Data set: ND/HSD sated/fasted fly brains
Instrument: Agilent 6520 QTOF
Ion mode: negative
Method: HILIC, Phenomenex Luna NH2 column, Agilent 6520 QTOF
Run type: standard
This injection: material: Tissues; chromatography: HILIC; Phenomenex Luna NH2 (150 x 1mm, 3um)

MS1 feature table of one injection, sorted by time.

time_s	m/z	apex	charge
1093	249.033	7.9e2	-
1093	283.266	7.0e2	-
1094	165.023	6.2e2	-
1095	346.878	1.2e3	-
1095	194.905	1.1e3	-
1095	257.927	7.5e2	-
1095	194.935	6.9e2	-
1096	432.833	7.1e2	-
1097	550.767	1.0e3	1
1097	353.857	9.6e2	-
1097	397.869	7.7e2	-
1097	235.923	5.8e2	-
1098	171.140	7.2e2	-
1100	348.882	5.6e2	-
1101	444.861	9.1e2	-
1103	354.857	8.9e2	-
1103	413.831	6.8e2	-
1104	176.046	7.2e2	-
1104	491.799	6.1e2	-
1106	983.998	9.2e2	-
1106	137.938	5.5e2	-
1107	431.836	6.8e2	-
1107	165.022	6.2e2	-
1107	137.934	5.9e2	-
1109	348.874	6.3e2	-
1109	432.834	6.1e2	-
1110	177.040	5.7e2	-
1111	285.048	5.8e2	-
1112	150.937	8.4e2	-
1112	662.102	6.6e2	-
1113	491.802	6.1e2	-
1114	365.889	1.3e3	-
1114	807.998	5.5e2	-
1115	371.868	1.4e3	-
1115	290.908	8.5e2	-
1115	432.828	5.8e2	-
1116	307.076	5.7e2	-
1117	413.828	5.9e2	-
1118	444.864	9.1e2	-
1118	270.892	7.7e2	-
1118	253.021	6.3e2	-
1118	138.937	6.3e2	-
1119	150.932	8.1e2	-
1120	233.061	6.7e2	-
1121	275.879	6.8e2	-
1122	275.884	5.8e2	-
1124	414.868	8.8e2	-
1124	268.904	7.8e2	-
1124	209.934	7.7e2	-
1124	358.070	5.5e2	-
1125	475.839	8.5e2	-
1125	283.263	5.8e2	-
1127	280.097	1.6e3	-
1128	354.854	1.1e3	-
1129	312.903	1.5e3	1
1129	143.107	7.7e2	-
1129	413.822	5.9e2	-
1130	628.747	6.2e2	-
1132	490.801	1.6e3	-
1132	535.808	8.9e2	-
1132	533.810	7.3e2	-
1132	235.179	7.2e2	-
1132	150.936	6.7e2	-
1132	257.925	6.2e2	-
1132	415.870	6.1e2	-
1132	432.836	6.0e2	-
1132	195.043	5.7e2	-
1133	473.846	1.4e3	-
1133	552.814	1.1e3	1
1133	366.987	1.1e3	-
1133	594.774	9.4e2	-
1133	285.050	7.0e2	-
1134	395.869	1.3e3	-
1134	536.807	8.4e2	-
1134	250.995	5.9e2	-
1135	414.873	1.6e3	-
1135	502.994	9.0e2	-
1135	612.784	7.1e2	-
1136	335.902	1.6e3	-
1136	313.053	7.7e2	-
1137	173.078	6.0e2	-
1140	462.939	9.1e2	-
1141	728.152	1.2e3	-
1141	152.940	6.1e2	-
1142	272.894	7.9e2	-
1142	573.094	6.0e2	-
1143	238.000	8.0e2	-
1144	504.903	9.0e2	-
1144	159.023	7.2e2	-
1145	427.927	7.8e2	-
1146	348.949	1.7e3	-
1146	522.909	1.2e3	-
1146	468.966	1.0e3	-
1147	444.936	1.4e3	-
1147	392.977	1.2e3	-
1147	176.057	7.5e2	-
1147	278.051	7.3e2	-
1147	163.038	6.0e2	-
1147	99.018	5.7e2	-
1148	252.962	1.1e3	-
1148	540.933	1.0e3	-
1148	983.999	8.1e2	-
1148	315.980	6.2e2	-
1149	462.958	1.2e3	-
1150	194.916	1.2e3	-
1150	179.028	1.2e3	-
1150	157.132	1.1e3	-
1150	136.034	7.1e2	-
1150	143.117	5.8e2	-
1151	364.044	9.7e2	-
1152	438.989	1.7e3	-
1152	466.937	1.3e3	-
1152	346.996	1.1e3	-
1152	191.025	7.6e2	-
1152	152.937	6.8e2	-
1152	638.954	6.7e2	-
1153	365.014	1.6e3	-
1153	389.994	9.8e2	-
1153	235.993	8.5e2	-
1153	309.102	5.7e2	-
1154	406.929	8.9e2	-
1154	290.945	8.0e2	-
1154	586.076	8.0e2	-
1154	504.932	7.9e2	-
1154	160.965	6.3e2	-
1155	393.042	1.6e3	-
1155	327.967	1.4e3	-
1155	680.115	1.0e3	-
1155	535.055	6.6e2	-
1155	234.925	5.6e2	-
1156	511.021	1.6e3	-
1156	538.974	1.6e3	-
1156	527.013	1.4e3	-
1156	479.014	1.1e3	-
1156	496.941	1.1e3	-
1156	358.955	1.1e3	-
1156	492.010	9.8e2	-
1156	584.952	8.2e2	-
1156	419.023	8.1e2	-
1156	588.962	7.6e2	-
1156	361.021	6.6e2	-
1156	166.028	5.8e2	-
1157	602.980	1.7e3	-
1157	498.999	1.6e3	-
1157	250.984	1.4e3	-
1157	193.041	1.3e3	-
1157	554.945	8.7e2	-
1157	285.102	7.2e2	-
1157	743.055	6.2e2	-
1157	77.042	6.1e2	-
1157	542.278	5.5e2	-
1158	475.028	1.6e3	-
1158	182.997	1.4e3	-
1158	505.040	1.3e3	-
1158	532.965	1.1e3	-
1158	241.009	1.0e3	-
1158	223.002	8.8e2	-
1158	456.985	7.8e2	-
1158	190.975	7.6e2	-
1158	509.022	7.6e2	-
1158	553.007	7.5e2	-
1158	570.936	7.3e2	-
1158	831.073	6.9e2	-
1158	568.980	6.7e2	-
1158	662.970	6.4e2	-
1158	626.989	6.3e2	-
1158	614.963	5.7e2	-
1158	177.044	5.7e2	-
1159	472.993	1.5e3	-
1159	249.988	1.4e3	-
1159	632.971	1.3e3	-
1159	334.947	8.7e2	-
1159	379.029	8.3e2	-
1159	572.068	6.5e2	-
1160	602.990	1.7e3	-
1160	560.993	1.3e3	-
1160	522.020	1.1e3	-
1160	129.021	9.9e2	-
1160	621.007	9.5e2	-
1160	583.020	7.0e2	-
1161	168.992	1.8e3	-
1161	171.133	1.6e3	-
1161	329.024	1.6e3	-
1161	639.035	1.2e3	-
1161	307.990	1.1e3	-
1161	530.990	9.7e2	-
1161	588.946	8.1e2	-
1161	574.007	7.0e2	-
1161	656.992	5.5e2	-
1162	374.995	1.6e3	-
1162	111.010	9.2e2	-
1162	313.976	8.1e2	-
1162	498.048	7.7e2	-
1162	438.967	7.4e2	-
1162	470.981	7.0e2	-
1162	283.264	6.5e2	-
1162	440.974	5.9e2	-
1163	500.941	1.0e3	-
1163	714.128	9.3e2	-
1163	192.991	8.1e2	-
1163	524.953	6.6e2	-
1164	736.084	9.0e2	-
1164	434.968	8.2e2	-
1164	249.983	8.0e2	-
1164	173.077	6.1e2	-
1165	314.968	1.4e3	-
1165	522.969	1.2e3	-
1165	445.990	9.7e2	-
1165	209.018	6.3e2	-
1165	476.925	5.4e2	-
1166	406.978	1.2e3	-
1166	116.963	9.2e2	-
1166	408.984	6.9e2	-
1167	348.558	9.3e2	-
1167	682.123	8.6e2	-
1168	352.860	1.4e3	-
1168	304.984	1.4e3	-
1168	680.108	1.3e3	-
1168	370.873	1.1e3	-
1169	309.993	1.3e3	-
1169	720.102	9.8e2	-
1169	334.867	8.3e2	-
1169	308.880	6.0e2	-
1169	195.906	5.4e2	-
1170	274.891	1.6e3	-
1170	233.926	1.2e3	-
1170	150.936	9.3e2	-
1170	335.902	9.0e2	-
1170	214.915	8.2e2	-
1170	452.877	6.3e2	-
1171	233.923	1.1e3	-
1171	171.138	9.6e2	-
1171	118.943	7.7e2	-
1171	428.882	6.4e2	-
1172	234.921	1.6e3	-
1172	157.124	1.5e3	-
1172	337.898	9.5e2	-
1172	356.884	8.9e2	-
1172	349.903	6.5e2	-
1173	290.872	1.2e3	-
1173	134.918	8.3e2	-
1173	332.892	7.4e2	-
1173	178.983	5.7e2	-
1174	408.872	1.5e3	-
1174	691.977	9.1e2	-
1175	426.882	1.4e3	-
1175	156.943	1.3e3	-
1175	396.863	1.2e3	1
1175	210.916	9.6e2	-
1175	137.935	7.2e2	-
1175	412.829	6.9e2	-
1175	474.843	6.8e2	-
1175	101.024	6.8e2	-
1175	410.869	6.1e2	-
1176	163.026	1.5e3	-
1176	176.046	8.7e2	-
1176	365.932	7.9e2	-
1176	196.907	7.8e2	-
1176	448.986	6.7e2	-
1177	198.955	1.6e3	-
1177	268.932	7.1e2	-
1177	470.897	5.8e2	-
1178	329.030	1.3e3	-
1178	888.118	8.8e2	-
1178	1034.990	8.1e2	-
1178	313.970	5.6e2	-
1179	115.004	1.6e3	-
1179	238.871	9.7e2	-
1179	387.830	8.9e2	-
1179	234.871	8.0e2	-
1179	306.857	7.2e2	-
1179	152.931	6.2e2	-
1179	371.010	6.0e2	-
1180	255.234	1.2e3	-
1180	237.872	1.1e3	-
1180	844.089	1.0e3	-
1180	478.554	9.6e2	-
1180	388.830	8.8e2	-
1180	309.856	6.5e2	-
1180	386.831	5.7e2	-
1181	314.965	1.6e3	-
1181	437.087	1.4e3	-
1181	240.871	1.3e3	-
1181	940.101	7.1e2	-
1181	235.994	6.3e2	-
1181	242.872	5.9e2	-
1182	165.135	9.2e2	-
1182	260.024	6.3e2	-
1182	807.991	5.6e2	-
1182	212.081	5.4e2	-
1183	792.137	1.3e3	-
1183	533.074	1.1e3	-
1183	888.126	7.9e2	-
1183	543.067	6.4e2	-
1184	802.159	1.7e3	1
1184	636.094	1.5e3	1
1184	270.965	1.5e3	-
1184	1155.168	1.3e3	1
1184	408.013	1.2e3	-
1184	517.033	9.2e2	-
1184	258.920	8.1e2	-
1185	1146.232	1.1e3	1
1185	561.977	1.0e3	-
1185	707.132	9.0e2	-
1185	192.989	7.6e2	-
1185	770.132	7.4e2	-
1185	800.152	5.9e2	-
1186	576.075	1.6e3	-
1186	445.985	9.0e2	-
1187	439.052	1.6e3	-
1187	248.975	1.1e3	-
1187	150.979	9.8e2	-
1187	450.028	7.7e2	-
1187	171.141	7.5e2	-
1188	638.145	1.1e3	-
1188	800.143	8.1e2	-
1188	717.073	7.5e2	-
1190	454.099	7.7e2	-
1190	521.961	7.0e2	-
1192	466.010	9.7e2	-
1192	481.985	9.6e2	-
1192	270.881	5.6e2	-
1193	143.108	8.2e2	-
1193	326.968	5.8e2	-
1194	534.063	6.2e2	-
1195	272.878	1.1e3	-
1195	550.038	7.4e2	-
1196	272.882	1.2e3	-
1196	122.134	6.6e2	-
1197	194.939	8.6e2	-
1197	312.893	7.4e2	-
1198	353.028	1.3e3	-
1198	176.938	5.9e2	-
1199	143.012	7.3e2	-
1199	166.140	6.3e2	-
1200	369.001	1.4e3	-
1200	350.856	7.8e2	-
1200	372.859	6.9e2	-
1200	283.263	6.7e2	-
1201	968.002	6.6e2	-
1201	1086.022	6.4e2	-
1205	255.232	1.0e3	-
1207	822.112	6.1e2	-
1208	270.885	8.3e2	-
1210	424.033	1.3e3	-
1210	390.863	5.6e2	-
1211	258.920	1.4e3	-
1211	252.922	8.0e2	-
1213	386.034	1.6e3	1
1213	416.960	1.1e3	-
1214	312.893	1.4e3	-
1214	248.970	8.5e2	-
1214	252.926	7.6e2	-
1216	116.963	8.3e2	-
1216	174.060	5.9e2	-
1217	350.852	5.6e2	-
1218	176.045	8.2e2	-
1221	233.927	9.9e2	-
1221	306.076	5.8e2	-
1222	392.065	5.7e2	-
1224	176.047	8.7e2	-
1224	186.993	6.9e2	-
1225	274.881	1.2e3	-
1225	150.937	7.3e2	-
1225	611.143	6.1e2	-
1226	430.837	8.4e2	-
1227	350.859	1.4e3	1
1227	430.832	1.0e3	-
1227	196.905	8.2e2	-
1227	186.984	6.9e2	-
1228	116.928	1.4e3	-
1228	233.923	1.3e3	-
1228	416.963	1.1e3	-
1228	273.881	6.8e2	-
1228	335.906	6.7e2	-
1228	208.068	6.5e2	-
1229	210.920	1.3e3	-
1229	192.909	1.1e3	-
1229	181.015	1.0e3	-
1229	176.895	9.4e2	-
1230	286.914	1.5e3	-
1230	210.916	1.4e3	-
1230	270.881	1.2e3	-
1230	208.934	1.1e3	-
1230	195.907	8.0e2	-
1230	288.910	7.6e2	-
1230	364.886	6.3e2	-
1230	214.915	6.0e2	-
1231	286.911	1.7e3	-
1231	494.940	1.3e3	-
1231	114.927	7.2e2	-
1231	395.867	6.0e2	-
1232	192.905	9.9e2	-
1232	337.901	7.0e2	-
1232	329.027	6.7e2	-
1232	414.872	5.9e2	-
1233	354.853	7.7e2	-
1236	691.973	1.4e3	-
1236	984.006	6.2e2	-
1237	412.825	1.0e3	-
